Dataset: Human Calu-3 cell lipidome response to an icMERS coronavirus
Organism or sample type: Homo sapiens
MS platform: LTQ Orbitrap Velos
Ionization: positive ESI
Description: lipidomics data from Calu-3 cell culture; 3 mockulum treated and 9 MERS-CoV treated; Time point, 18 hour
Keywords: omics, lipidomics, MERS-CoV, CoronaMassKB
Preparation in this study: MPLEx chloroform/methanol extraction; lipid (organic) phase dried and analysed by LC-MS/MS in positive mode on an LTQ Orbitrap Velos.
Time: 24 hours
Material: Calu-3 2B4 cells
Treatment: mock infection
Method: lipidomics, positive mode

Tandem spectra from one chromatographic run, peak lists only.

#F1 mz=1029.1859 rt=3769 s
907.165 (42), 908.111 (213), 996.076 (999), 996.803 (28), 1012.178 (118)

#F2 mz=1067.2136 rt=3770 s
787.325 (141), 788.328 (110), 843.394 (678), 844.397 (611), 899.455 (883), 900.458 (771), 955.517 (768), 956.520 (999), 1011.568 (154), 1012.573 (148)

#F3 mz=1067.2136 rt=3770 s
955.603 (136), 956.555 (189), 980.128 (50), 1011.632 (742), 1012.601 (999), 1013.428 (22)

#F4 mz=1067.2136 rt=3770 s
149.045 (35), 221.086 (25), 683.794 (24), 714.871 (24), 787.331 (113), 843.393 (714), 899.455 (911), 955.519 (999), 1011.577 (210), 1067.207 (253)

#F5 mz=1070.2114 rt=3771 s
956.672 (49), 957.616 (148), 958.704 (71), 981.635 (57), 982.292 (88), 983.036 (37), 1012.694 (107), 1013.719 (999), 1014.719 (449), 1053.962 (33)

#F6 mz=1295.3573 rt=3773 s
282.096 (131), 355.142 (375), 356.145 (134), 357.104 (124), 429.148 (237), 430.086 (103), 431.269 (108), 503.277 (209), 1260.166 (348), 1261.196 (999)

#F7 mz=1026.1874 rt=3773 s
147.065 (252), 149.045 (682), 221.084 (567), 400.984 (290), 460.951 (312), 534.969 (333), 594.936 (498), 654.904 (287), 728.921 (999), 742.975 (221)

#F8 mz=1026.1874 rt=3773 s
831.034 (31), 905.066 (269), 919.118 (21), 993.046 (999), 993.831 (32), 1009.023 (156)

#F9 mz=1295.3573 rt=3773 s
281.044 (149), 340.943 (142), 355.101 (458), 356.105 (210), 429.134 (410), 430.175 (190), 503.124 (311), 1258.808 (190), 1259.694 (240), 1260.358 (999)

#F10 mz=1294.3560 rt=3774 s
281.005 (134), 325.010 (79), 341.053 (163), 355.060 (516), 371.065 (68), 429.112 (460), 445.227 (69), 503.146 (251), 1257.735 (86), 1259.149 (999)

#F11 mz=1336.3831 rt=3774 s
355.256 (32), 624.524 (120), 699.119 (103), 759.887 (147), 966.333 (70), 1112.505 (154), 1248.975 (999), 1277.123 (162)

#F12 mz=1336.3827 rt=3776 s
709.791 (105), 825.920 (290), 863.959 (173), 1114.974 (258), 1219.196 (231), 1247.044 (644), 1248.054 (634), 1279.556 (191), 1317.904 (999)

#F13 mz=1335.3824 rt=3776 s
687.159 (58), 999.016 (48), 1099.099 (89), 1173.082 (82), 1247.172 (270), 1248.535 (46), 1291.845 (57), 1298.774 (41), 1317.246 (43), 1335.377 (999)

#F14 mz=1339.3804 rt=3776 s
595.116 (999), 880.079 (338), 922.923 (981), 1075.213 (538), 1176.316 (548), 1251.256 (324), 1281.330 (306), 1292.540 (454), 1323.539 (803), 1324.473 (572)

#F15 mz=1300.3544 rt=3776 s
356.097 (7), 357.186 (8), 358.134 (7), 430.077 (7), 431.235 (11), 505.142 (8), 506.318 (7), 1264.362 (18), 1265.271 (47), 1300.371 (999)

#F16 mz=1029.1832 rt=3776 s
147.065 (361), 149.045 (999), 221.084 (392), 462.949 (265), 597.934 (342), 598.932 (253), 658.899 (240), 731.919 (362), 732.918 (285), 733.919 (420)

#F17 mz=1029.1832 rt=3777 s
908.226 (35), 909.224 (46), 910.136 (187), 996.628 (21), 998.109 (999), 998.765 (36), 1013.305 (23), 1014.238 (155)

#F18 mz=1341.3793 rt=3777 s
356.374 (108), 1119.347 (150), 1179.198 (160), 1186.722 (149), 1193.272 (199), 1253.293 (278), 1281.060 (233), 1282.988 (150), 1325.328 (999), 1326.320 (337)

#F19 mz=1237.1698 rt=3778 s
1101.032 (328), 1115.072 (283), 1131.157 (116), 1188.303 (194), 1189.110 (999), 1203.155 (308), 1204.191 (203), 1205.017 (790), 1220.503 (142), 1221.247 (414)

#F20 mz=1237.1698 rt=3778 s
1100.221 (338), 1114.179 (353), 1130.203 (122), 1187.426 (200), 1188.210 (873), 1202.161 (248), 1203.268 (108), 1204.237 (999), 1219.500 (191), 1220.215 (699)

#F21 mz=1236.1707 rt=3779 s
1011.145 (100), 1025.190 (156), 1099.195 (412), 1113.273 (309), 1129.288 (70), 1187.128 (999), 1201.226 (260), 1203.067 (870), 1203.904 (82), 1219.130 (415)

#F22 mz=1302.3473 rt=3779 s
1301.501 (936), 1302.448 (999)

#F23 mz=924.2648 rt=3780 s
355.122 (215), 429.126 (321), 836.264 (182), 838.842 (245), 839.821 (191), 864.732 (447), 865.739 (760), 873.253 (326), 889.175 (999), 906.927 (204)

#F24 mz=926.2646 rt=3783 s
115.157 (369), 173.185 (365), 184.073 (706), 221.114 (371), 259.146 (362), 448.341 (527), 560.700 (508), 625.372 (999), 626.372 (465), 742.602 (431)

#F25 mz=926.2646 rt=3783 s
521.468 (106), 625.429 (164), 865.698 (442), 866.736 (999), 867.865 (163), 875.177 (162), 890.820 (183), 891.432 (353), 907.912 (114), 908.904 (214)

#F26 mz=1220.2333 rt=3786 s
596.750 (357), 1042.304 (246), 1044.134 (268), 1056.521 (259), 1116.193 (444), 1131.205 (315), 1132.198 (999), 1188.272 (306), 1201.943 (705), 1203.036 (244)

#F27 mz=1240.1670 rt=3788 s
1102.091 (94), 1103.228 (369), 1117.171 (284), 1133.336 (192), 1191.176 (999), 1205.209 (362), 1206.637 (113), 1207.323 (473), 1222.216 (210), 1223.177 (492)

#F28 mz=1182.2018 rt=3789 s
971.240 (62), 1044.275 (143), 1045.141 (477), 1057.174 (58), 1059.320 (163), 1133.075 (999), 1147.113 (923), 1149.139 (290), 1164.174 (108), 1165.206 (608)

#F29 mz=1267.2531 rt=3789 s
772.698 (151), 1041.146 (133), 1055.207 (167), 1129.208 (487), 1142.194 (142), 1143.166 (427), 1145.130 (138), 1161.264 (145), 1217.130 (841), 1233.171 (999)

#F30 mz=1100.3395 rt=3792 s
280.986 (212), 340.980 (130), 355.033 (851), 356.036 (413), 429.091 (447), 430.060 (341), 503.118 (378), 504.140 (274), 1012.992 (264), 1038.100 (999)
